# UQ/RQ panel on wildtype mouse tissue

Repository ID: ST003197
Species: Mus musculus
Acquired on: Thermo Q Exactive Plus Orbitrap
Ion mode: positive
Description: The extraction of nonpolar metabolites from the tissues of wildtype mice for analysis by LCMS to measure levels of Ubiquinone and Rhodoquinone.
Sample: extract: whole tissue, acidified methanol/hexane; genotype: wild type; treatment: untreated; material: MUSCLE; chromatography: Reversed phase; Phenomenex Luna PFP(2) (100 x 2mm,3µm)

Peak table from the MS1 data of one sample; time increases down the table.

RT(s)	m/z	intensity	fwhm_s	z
535	688.521	2.4e4	1	-
535	838.620	2.0e4	4	-
536	811.576	3.9e4	5	-
536	675.503	3.7e4	3	-
536	950.686	3.5e4	3	-
536	827.600	3.4e4	9	-
536	901.685	3.3e4	1	-
536	814.646	3.2e4	3	-
536	770.617	3.0e4	1	-
536	853.587	3.0e4	4	-
536	789.616	2.2e4	3	-
536	602.610	2.0e4	1	-
536	633.436	2.0e4	2	-
536	833.438	3.0e4	7	-
536	649.446	5.3e4	7	-
536	787.588	5.3e4	81	-
536	928.711	5.3e4	4	-
536	859.692	4.9e4	50	-
536	856.648	4.7e4	23	-
536	774.433	4.5e4	40	-
536	671.468	4.4e4	6	-
536	942.744	4.3e4	2	-
536	967.676	4.1e4	5	-
536	618.620	4.1e4	20	-
536	944.720	3.9e4	21	-
536	829.624	3.8e4	2	-
536	803.608	3.8e4	3	-
536	880.611	3.6e4	2	-
536	969.724	3.6e4	4	-
536	679.475	3.6e4	14	-
536	657.512	3.5e4	9	-
536	793.563	3.4e4	7	-
536	957.705	3.4e4	3	-
536	902.685	3.3e4	8	-
536	761.581	3.2e4	18	-
536	830.646	3.0e4	1	-
536	879.752	3.0e4	4	-
536	648.472	3.0e4	9	-
536	629.483	3.0e4	13	-
536	846.622	2.8e4	5	-
